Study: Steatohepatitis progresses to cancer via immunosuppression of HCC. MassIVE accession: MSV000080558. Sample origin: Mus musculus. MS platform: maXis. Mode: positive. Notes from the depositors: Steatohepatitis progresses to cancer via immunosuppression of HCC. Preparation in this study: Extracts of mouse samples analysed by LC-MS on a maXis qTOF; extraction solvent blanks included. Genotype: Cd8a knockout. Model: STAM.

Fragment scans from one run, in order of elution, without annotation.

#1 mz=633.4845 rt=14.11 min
{101.0702 6, 173.0537 3, 235.2038 4, 241.1187 3, 307.2398 3, 307.2756 3, 330.2573 4, 343.1144 5, 355.3270 4, 562.7917 3, 563.4383 5, 563.5109 4, 565.4490 4, 566.4424 3, 590.4125 4, 601.8559 3, 613.5270 4, 630.4201 4, 630.5133 19, 631.4665 51, 631.5214 40, 633.4850 100}

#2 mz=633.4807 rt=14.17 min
{131.0865 3, 187.0751 3, 268.1410 3, 277.2176 3, 282.1679 4, 303.7256 3, 328.2500 3, 330.2463 5, 349.3241 3, 436.3997 5, 563.4457 4, 565.4568 3, 570.4949 4, 587.2933 4, 613.5129 4, 615.5383 3, 629.5089 5, 630.4456 3, 630.5137 21, 631.4630 46, 631.5277 24, 633.4843 100}

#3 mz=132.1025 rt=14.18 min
{86.0940 30, 88.0047 73, 97.0102 52, 97.0697 12, 107.0122 22, 111.0225 100, 116.0684 24, 118.9727 30, 132.0992 82}

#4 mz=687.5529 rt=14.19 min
{90.9754 2, 251.1580 2, 263.1629 9, 277.2189 2, 303.1935 2, 311.1880 2, 341.2267 2, 347.2510 2, 447.3791 6, 463.3711 3, 487.4182 6, 536.3366 2, 587.4780 2, 617.4924 3, 620.2631 2, 684.2542 5, 684.5096 6, 685.3597 2, 685.5334 54, 685.6788 3, 685.8595 2, 687.5518 100}

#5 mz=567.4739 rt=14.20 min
{137.1234 1, 142.9430 2, 179.1830 1, 181.0769 1, 264.2669 1, 289.2517 1, 366.4138 1, 395.4174 2, 453.2500 1, 497.6700 1, 503.5085 1, 524.3960 1, 525.2881 1, 529.5062 1, 547.9198 1, 548.5258 1, 549.5524 1, 565.3779 1, 565.4533 2, 565.5742 1, 565.6425 1, 567.4747 100}

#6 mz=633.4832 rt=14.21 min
{217.0912 4, 227.0012 2, 253.1246 3, 269.1490 2, 325.2002 2, 330.2553 7, 333.2758 2, 440.8102 2, 525.4792 2, 548.4898 3, 575.5198 3, 590.2743 3, 591.5264 2, 597.4017 2, 606.4343 3, 628.2284 3, 629.4991 3, 630.4431 3, 630.5176 15, 631.4627 25, 631.5301 13, 633.4864 100}

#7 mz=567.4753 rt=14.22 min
{139.0763 1, 186.9707 1, 193.1559 2, 282.2773 2, 311.2982 2, 339.2133 1, 364.3614 2, 378.3123 2, 397.2284 1, 404.3822 1, 415.0310 1, 453.2529 1, 495.3617 2, 511.3701 2, 512.3716 2, 528.4905 1, 563.5129 1, 564.5173 1, 564.5528 2, 565.4557 8, 565.5594 2, 567.4742 100}

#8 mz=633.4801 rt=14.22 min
{87.0541 3, 94.0683 3, 161.1093 5, 166.1348 4, 269.1495 3, 324.2086 5, 326.2160 3, 398.3128 3, 424.3265 3, 495.4247 4, 563.4357 4, 565.4680 6, 578.3777 4, 583.9072 4, 588.0812 5, 589.4565 5, 629.5150 7, 630.5103 13, 631.3759 5, 631.4689 30, 631.5311 25, 633.4838 100}

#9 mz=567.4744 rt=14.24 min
{122.1070 2, 134.1024 2, 153.1672 2, 237.9642 3, 239.2391 1, 258.1640 2, 278.2066 1, 282.2759 2, 299.2436 1, 327.3229 2, 331.2547 1, 425.2940 1, 481.5097 2, 503.4061 2, 511.3754 2, 517.4586 1, 527.4194 2, 563.8131 1, 564.3369 2, 564.4436 2, 565.4586 12, 567.4753 100}

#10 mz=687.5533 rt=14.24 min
{109.1039 2, 125.1364 2, 157.1190 2, 210.1366 2, 214.0264 2, 252.1280 2, 263.1670 4, 488.4334 2, 506.8205 2, 545.4187 2, 588.4804 2, 620.3941 2, 651.4302 2, 651.5183 2, 664.4464 2, 684.4993 2, 684.5660 4, 685.3091 2, 685.4406 4, 685.5339 26, 685.6416 2, 687.5524 100}

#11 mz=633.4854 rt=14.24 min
{81.0707 3, 116.9983 3, 173.0567 3, 224.1389 4, 233.1135 3, 257.2469 3, 268.1293 3, 269.1884 3, 307.2697 4, 309.2805 3, 328.2389 4, 330.2509 9, 355.9453 3, 360.7799 4, 565.4454 5, 566.4681 3, 616.4700 3, 616.5629 3, 630.5167 16, 631.4662 18, 631.5270 22, 633.4794 100}

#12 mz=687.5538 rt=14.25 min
{97.0776 2, 127.0699 2, 131.0885 2, 192.1526 2, 237.1147 2, 245.1556 2, 263.1588 3, 289.1847 2, 324.0115 2, 382.2830 2, 383.3371 2, 487.4153 4, 508.3477 1, 545.4167 3, 546.4169 2, 661.0864 2, 684.5499 4, 685.4152 3, 685.5361 27, 685.8130 2, 685.8658 2, 687.5527 100}

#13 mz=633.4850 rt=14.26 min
{127.0466 2, 131.0081 3, 187.0712 3, 203.1282 2, 223.1387 3, 241.1171 2, 243.8078 2, 267.1395 3, 330.2519 3, 335.2975 2, 337.1134 3, 375.0950 3, 469.4023 3, 565.4606 4, 566.4702 4, 630.5205 14, 631.3305 3, 631.3904 6, 631.4633 6, 631.5261 13, 631.5862 2, 633.4816 100}

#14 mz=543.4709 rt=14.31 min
{122.1002 6, 127.1461 5, 138.1271 6, 184.8963 9, 203.1812 6, 254.2941 7, 265.2408 8, 313.0474 6, 313.2761 7, 329.2473 7, 485.0800 7, 489.3988 8, 506.1208 7, 527.4855 6, 528.4922 8, 529.5229 5, 539.7292 5, 541.3751 6, 541.4216 5, 541.4742 14, 541.5394 5, 543.4758 100}

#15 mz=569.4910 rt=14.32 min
{133.0963 2, 169.1532 2, 267.1704 2, 312.3379 2, 398.2492 2, 467.3162 3, 495.3400 2, 520.5833 2, 531.5085 2, 548.4772 2, 562.0912 2, 564.3698 2, 566.4623 17, 566.5614 3, 566.6268 6, 566.6876 2, 567.2632 2, 567.4319 25, 567.4725 57, 567.5578 3, 567.6188 2, 569.4894 100}

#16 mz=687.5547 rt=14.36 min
{101.0731 3, 263.1647 3, 376.2292 2, 447.3870 3, 481.7687 1, 487.3543 1, 487.4071 2, 587.4706 1, 589.4934 1, 611.3934 1, 614.5195 1, 617.4778 1, 633.4852 1, 634.4854 1, 667.0240 1, 683.3148 1, 684.5038 1, 684.5559 3, 685.4142 2, 685.4819 2, 685.5388 8, 687.5539 100}

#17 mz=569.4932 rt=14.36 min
{142.9402 2, 187.1460 2, 202.0961 3, 226.9499 3, 268.3127 3, 282.3114 2, 326.3009 2, 492.5127 2, 521.5709 2, 526.4121 2, 527.4790 2, 548.5263 2, 565.5137 2, 566.4587 11, 566.5526 3, 566.6259 4, 567.4515 18, 567.4730 20, 567.5404 2, 567.5753 4, 567.8612 4, 569.4904 100}

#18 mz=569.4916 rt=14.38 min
{102.0708 7, 217.1965 4, 256.2004 4, 265.2506 4, 282.3097 5, 311.2901 4, 335.3509 4, 425.2681 3, 429.1067 6, 492.4664 4, 495.3455 5, 496.2158 4, 508.3389 5, 511.3931 5, 521.4921 6, 521.5988 6, 522.5941 3, 566.4727 23, 566.5419 4, 567.4706 89, 567.6235 4, 569.4893 100}

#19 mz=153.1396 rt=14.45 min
{152.1223 8, 153.1130 8, 153.1420 100}

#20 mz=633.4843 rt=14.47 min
{107.0897 1, 159.9703 2, 209.0982 1, 241.1123 3, 267.1353 4, 324.2001 2, 326.2188 2, 379.2649 1, 435.3011 1, 438.2754 1, 478.8913 1, 539.4457 1, 565.4667 1, 566.4571 2, 575.3414 1, 584.4137 2, 586.4269 1, 630.5090 4, 630.5391 2, 631.4701 7, 631.5298 10, 633.4857 100}

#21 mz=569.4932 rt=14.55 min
{90.9778 6, 131.0725 5, 145.0246 6, 158.9657 6, 184.8860 5, 226.9540 20, 263.1819 4, 334.9697 5, 350.2404 4, 364.9264 4, 365.9662 5, 443.3302 4, 499.1626 5, 521.2403 4, 523.4393 4, 527.4067 8, 566.4565 9, 566.5645 8, 567.4288 19, 567.4724 26, 567.5110 10, 569.4914 100}

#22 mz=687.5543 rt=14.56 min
{101.0711 3, 210.1312 2, 223.1302 3, 239.2381 2, 263.1633 5, 335.3468 2, 447.3805 2, 487.4191 3, 573.0176 2, 582.3722 2, 640.8350 2, 643.4400 2, 663.7715 2, 671.2363 2, 671.8621 2, 681.9848 2, 684.5605 4, 685.4366 80, 685.5222 8, 687.5544 100}

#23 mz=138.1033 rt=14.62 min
{96.0859 11, 138.1043 100}

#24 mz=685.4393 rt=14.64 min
{158.9668 3, 174.9382 3, 184.8904 3, 226.9560 7, 228.8800 3, 251.1361 3, 252.8745 5, 253.8873 3, 270.9805 3, 294.9420 3, 320.8609 4, 331.2904 3, 362.9264 6, 527.4917 3, 540.8876 5, 651.7072 4, 666.8107 3, 676.1152 4, 676.8618 3, 682.5669 3, 683.5558 4, 685.4368 100}

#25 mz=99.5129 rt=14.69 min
{74.9352 3, 78.0009 5, 78.9985 5, 83.9969 5, 88.0046 36, 89.0014 9, 97.0106 100, 97.1182 5, 97.9695 6, 98.0036 24}

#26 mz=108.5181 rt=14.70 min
{87.0075 20, 88.0020 39, 96.0070 18, 97.0092 14, 98.0146 100, 98.9495 9, 106.0167 15}

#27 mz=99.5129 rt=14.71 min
{74.9387 2, 78.0001 3, 87.0027 3, 88.0046 40, 89.0032 10, 91.9872 3, 96.0080 6, 97.0104 100, 98.0081 13}

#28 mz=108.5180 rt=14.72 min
{77.9999 15, 86.0063 17, 86.0395 21, 87.0051 55, 89.0133 23, 89.9465 12, 90.9530 24, 91.0065 12, 95.0118 22, 95.0303 16, 96.0098 63, 97.0107 43, 98.0140 100, 99.0026 18, 101.0073 26}

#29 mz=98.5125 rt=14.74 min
{74.9493 2, 77.9987 5, 86.0061 7, 87.0045 100, 88.0040 13, 91.9502 2, 95.0117 17, 96.0096 74, 97.0103 32}

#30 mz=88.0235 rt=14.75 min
{74.9375 7, 77.0041 20, 77.9967 35, 82.0537 6, 86.0067 100}

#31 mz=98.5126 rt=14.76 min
{77.9986 17, 86.0075 8, 87.0047 83, 87.0703 2, 88.0063 4, 88.9545 2, 90.9473 10, 95.0126 11, 96.0098 100, 97.0097 9}

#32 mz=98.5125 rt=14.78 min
{77.9986 12, 86.0068 10, 87.0043 100, 90.9514 3, 95.0113 7, 96.0098 72, 97.0095 7}

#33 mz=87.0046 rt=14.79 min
{77.0016 72, 87.0046 100}

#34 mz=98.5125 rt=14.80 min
{77.9995 6, 82.9945 3, 86.0055 6, 87.0047 100, 90.9476 4, 95.0116 3, 96.0100 87, 97.0114 6}

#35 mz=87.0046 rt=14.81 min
{77.0053 15, 85.0068 19, 87.0051 100}

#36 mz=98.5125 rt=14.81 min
{77.9999 11, 86.0067 13, 87.0046 92, 90.9480 5, 95.0125 13, 96.0095 100, 97.0119 3}

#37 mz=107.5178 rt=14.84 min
{77.9980 13, 84.9556 10, 86.0069 100, 87.0055 18, 88.9500 5, 89.1092 4, 90.9481 9, 95.0150 61, 96.0075 7, 97.9890 6, 102.9483 7}

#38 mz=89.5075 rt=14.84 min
{77.9990 10, 86.0073 14, 87.0045 100}

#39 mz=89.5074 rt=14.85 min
{77.0017 2, 77.9989 7, 86.0070 15, 87.0045 100}

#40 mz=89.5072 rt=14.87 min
{77.9987 7, 86.0069 13, 87.0047 100}

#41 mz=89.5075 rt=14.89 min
{77.9992 7, 86.0075 12, 87.0044 100}

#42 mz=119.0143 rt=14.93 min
{76.9312 75, 85.9470 43, 94.9455 55, 102.0131 45, 108.0167 52, 108.1100 17, 108.9578 43, 111.9682 34, 117.0192 100}

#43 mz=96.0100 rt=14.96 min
{77.0017 5, 78.0018 8, 82.0167 4, 82.9815 6, 86.0070 16, 87.0054 100, 90.9473 12, 96.0095 34}

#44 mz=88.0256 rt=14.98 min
{74.9379 25, 78.0000 41, 79.0180 100, 86.0090 90, 86.0935 21, 88.0234 34}

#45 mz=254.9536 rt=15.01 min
{113.9656 9, 150.9702 11, 155.9796 14, 191.9749 39, 195.9124 20, 203.9389 15, 209.9803 13, 211.9298 11, 213.8942 10, 213.9248 81, 214.9238 17, 214.9887 28, 215.8879 14, 229.9328 23, 231.9345 100, 233.0003 10, 233.9170 9, 236.9403 46, 239.9148 10, 240.9359 10, 243.9173 9, 250.9373 10}

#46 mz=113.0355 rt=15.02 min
{78.9988 11, 79.9982 6, 81.9966 5, 83.9365 5, 88.0057 48, 88.8957 7, 88.9502 12, 89.0013 34, 90.9478 42, 93.9397 5, 97.0094 94, 98.0082 100, 99.0064 7, 100.0152 13, 100.9422 17, 101.9480 11, 106.0163 56, 107.0239 9, 108.9607 21, 109.0341 7, 110.9626 5}

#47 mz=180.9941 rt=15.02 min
{84.9596 7, 95.9739 14, 97.9690 59, 98.9675 9, 109.1011 5, 113.9646 95, 115.9775 22, 116.9855 5, 118.9477 7, 121.0667 6, 121.0988 5, 131.9764 27, 139.9827 5, 140.9464 6, 141.9588 42, 142.9746 9, 144.9848 7, 157.9787 14, 159.9694 100, 167.9863 7, 178.9937 9, 179.1179 5}

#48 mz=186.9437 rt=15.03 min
{84.9602 16, 105.9362 15, 113.9594 13, 114.9692 16, 115.9743 16, 116.9684 15, 117.9794 100, 118.9451 19, 119.9489 26, 119.9738 52, 127.9739 12, 128.9521 21, 128.9803 12, 135.9469 13, 135.9884 13, 136.9514 40, 145.9310 25, 145.9550 18, 146.9620 14, 153.9556 17, 163.9361 35, 181.9500 50}
